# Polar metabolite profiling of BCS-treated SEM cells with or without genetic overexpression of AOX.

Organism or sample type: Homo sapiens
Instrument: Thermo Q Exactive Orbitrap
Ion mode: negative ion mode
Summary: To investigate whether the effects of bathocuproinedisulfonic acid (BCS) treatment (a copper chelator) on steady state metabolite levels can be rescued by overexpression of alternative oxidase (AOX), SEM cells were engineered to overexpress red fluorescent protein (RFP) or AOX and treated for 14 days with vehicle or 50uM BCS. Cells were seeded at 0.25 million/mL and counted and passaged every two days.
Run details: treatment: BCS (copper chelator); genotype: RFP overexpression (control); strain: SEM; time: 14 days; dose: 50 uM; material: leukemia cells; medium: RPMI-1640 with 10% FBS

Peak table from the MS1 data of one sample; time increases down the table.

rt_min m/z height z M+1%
7.51 229.986 6.6e5 - -
7.51 362.993 4.0e5 - -
7.51 350.976 3.7e5 - -
7.51 305.032 3.2e5 - -
7.51 187.098 3.1e5 - -
7.51 260.992 2.4e5 - -
7.51 426.937 2.3e5 - -
7.51 275.979 1.8e5 - -
7.51 228.013 1.4e5 - -
7.51 276.987 1.3e5 - -
7.51 98.025 1.3e5 - -
7.51 273.976 1.2e5 - -
7.51 625.952 1.1e5 - -
7.51 141.019 9.9e4 - -
7.51 144.030 9.8e4 - -
7.51 584.977 9.5e4 - -
7.51 302.052 9.1e4 - -
7.51 161.036 8.9e4 - -
7.51 478.101 6.9e4 - -
7.51 277.994 6.2e4 - -
7.51 169.098 6.1e4 - -
7.54 143.108 8.7e5 - -
7.54 453.088 8.7e4 - -
7.54 313.004 7.8e4 - -
7.54 131.024 7.5e4 - -
7.54 81.046 7.2e4 - -
7.54 298.047 6.6e4 - -
7.54 96.009 6.2e4 - -
7.56 180.067 1.4e6 1 10
7.56 206.031 1.0e6 1 8
7.56 95.980 1.5e5 - -
7.56 549.986 1.4e5 - -
7.56 149.046 1.0e5 - -
7.56 241.217 1.0e5 - -
7.56 149.009 9.7e4 - -
7.56 146.025 9.3e4 - -
7.56 201.113 7.4e4 - -
7.58 297.047 3.7e5 - -
7.59 405.048 1.6e5 - -
7.59 197.977 1.3e5 - -
7.59 261.149 9.4e4 - -
7.59 172.958 9.2e4 - -
7.59 169.000 9.1e4 - -
7.59 166.040 8.6e4 - -
7.59 144.111 7.5e4 - -
7.59 200.986 7.5e4 - -
7.59 212.075 6.4e4 - -
7.59 356.999 6.3e4 - -
7.61 406.044 4.1e5 1 14
7.61 425.057 1.7e5 - -
7.61 80.965 7.0e5 - -
7.61 220.179 3.0e5 - -
7.61 424.054 2.0e5 - -
7.61 171.066 1.6e5 - -
7.61 189.091 1.5e5 - -
7.61 398.058 7.9e4 - -
7.61 387.018 7.7e4 - -
7.61 251.017 6.5e4 - -
7.61 269.212 6.4e4 - -
7.61 100.985 5.9e4 - -
7.63 260.992 4.6e5 1 10
7.63 362.993 4.4e5 1 13
7.63 426.937 3.8e5 - -
7.63 350.976 3.5e5 - -
7.63 275.013 3.5e5 1 13
7.63 274.000 3.4e5 - -
7.63 229.986 3.3e5 - -
7.63 586.993 3.3e5 1 22
7.63 311.169 2.9e5 1 19
7.63 325.185 2.7e5 1 22
7.63 366.987 2.1e5 - -
7.63 276.987 2.0e5 - -
7.63 416.947 1.6e5 - -
7.63 339.200 1.5e5 1 18
7.63 303.975 1.4e5 - -
7.63 625.952 1.1e5 - -
7.63 321.985 9.9e4 - -
7.63 330.047 9.8e4 - -
7.63 297.153 9.4e4 - -
7.63 321.001 9.4e4 - -
7.63 302.052 8.5e4 - -
7.63 228.012 8.5e4 - -
7.63 245.015 6.9e4 - -
7.63 584.976 6.9e4 - -
7.64 158.127 1.2e5 - -
7.64 88.988 1.1e5 - -
7.64 426.057 8.9e4 - -
7.64 219.015 7.6e4 - -
7.66 401.057 6.5e5 - -
7.66 151.040 2.0e5 - -
7.66 254.015 1.3e5 - -
7.66 92.022 1.0e5 - -
7.66 390.982 1.0e5 - -
7.66 170.994 9.7e4 - -
7.66 177.092 7.5e4 - -
7.66 86.025 7.0e4 - -
7.69 784.155 1.5e5 1 24
7.69 281.028 7.5e4 - -
7.69 127.040 7.2e4 - -
7.71 115.076 8.3e5 - -
7.71 162.041 1.9e5 - -
7.71 185.082 1.2e5 - -
7.71 249.150 1.1e5 - -
7.71 185.987 1.1e5 - -
7.71 204.088 8.6e4 - -
7.71 423.070 8.4e4 - -
7.71 185.118 7.5e4 - -
7.71 172.142 6.0e4 - -
7.74 381.031 2.9e5 - -
7.74 193.072 1.4e5 - -
7.74 201.040 1.2e5 - -
7.74 402.061 9.6e4 - -
7.74 127.076 9.0e4 - -
7.77 197.978 1.3e5 - -
7.77 96.977 1.2e5 - -
7.77 169.087 8.3e4 - -
7.77 291.008 7.6e4 - -
7.77 161.046 6.2e4 - -
7.79 382.063 7.3e4 - -
7.79 113.061 6.1e4 - -
7.81 323.062 2.6e5 - -
7.81 365.036 2.2e5 - -
7.82 306.985 1.3e6 1 13
7.82 229.986 1.8e5 - -
7.82 205.160 1.1e5 - -
7.82 260.992 9.8e4 - -
7.82 100.988 7.3e4 - -
7.82 93.019 7.2e4 - -
7.82 163.113 6.8e4 - -
7.82 319.987 6.2e4 - -
7.82 199.134 5.9e4 - -
7.84 464.029 8.0e4 - -
7.84 143.108 8.2e5 - -
7.84 270.946 7.9e5 1 8
7.84 80.917 1.5e5 - -
7.84 197.996 1.2e5 - -
7.84 78.919 1.1e5 - -
7.84 159.066 9.6e4 - -
7.84 197.979 9.1e4 - -
7.84 235.170 8.2e4 - -
7.84 441.049 8.2e4 - -
7.84 118.041 7.1e4 - -
7.84 87.020 6.9e4 - -
7.87 130.014 9.0e5 - -
7.87 115.076 6.6e5 - -
7.87 130.998 9.2e4 - -
7.87 361.039 6.9e4 - -
7.87 191.029 6.6e4 - -
7.89 423.039 1.6e5 - -
7.89 399.041 6.9e4 - -
7.89 80.965 6.5e5 - -
7.89 379.069 1.7e5 - -
7.89 243.051 1.0e5 - -
7.89 191.039 9.7e4 - -
7.89 425.073 8.4e4 - -
7.89 397.080 7.1e4 - -
7.89 93.001 6.9e4 - -
7.89 183.103 6.8e4 - -
7.91 274.000 5.6e5 1 8
7.91 260.992 5.0e5 - -
7.91 427.054 4.9e5 1 13
7.91 426.071 4.1e5 - -
7.91 586.993 4.1e5 - -
7.91 350.976 3.2e5 - -
7.91 426.937 3.1e5 - -
7.91 229.986 2.8e5 - -
7.91 276.987 2.5e5 - -
7.91 321.985 1.7e5 - -
7.91 321.001 1.6e5 - -
7.91 275.980 1.5e5 - -
7.91 398.961 1.5e5 - -
7.91 416.947 1.3e5 - -
7.91 584.976 1.2e5 - -
7.91 578.931 8.6e4 1 21
7.91 608.976 8.2e4 - -
7.91 505.064 7.4e4 - -
7.91 297.883 6.2e4 - -
7.92 185.112 1.2e5 - -
7.92 113.024 1.1e5 - -
7.92 295.885 1.0e5 - -
7.92 131.071 7.7e4 - -
7.92 149.034 6.4e4 - -
7.92 123.902 6.1e4 - -
7.94 179.056 1.5e5 - -
7.94 563.949 1.1e5 - -
7.97 341.975 1.3e5 - -
7.97 319.048 7.1e4 - -
7.97 109.041 6.8e4 - -
7.97 247.994 6.7e4 - -
7.99 351.074 8.7e4 - -
7.99 477.069 7.2e4 - -
7.99 96.970 1.2e6 - -
7.99 115.076 6.6e5 1 9
7.99 93.034 1.9e5 - -
8.02 71.014 3.3e5 - -
8.02 111.020 1.2e5 - -
8.02 172.025 9.2e4 - -
8.02 129.030 8.1e4 - -
8.04 382.051 2.4e5 - -
8.05 76.970 3.1e5 - -
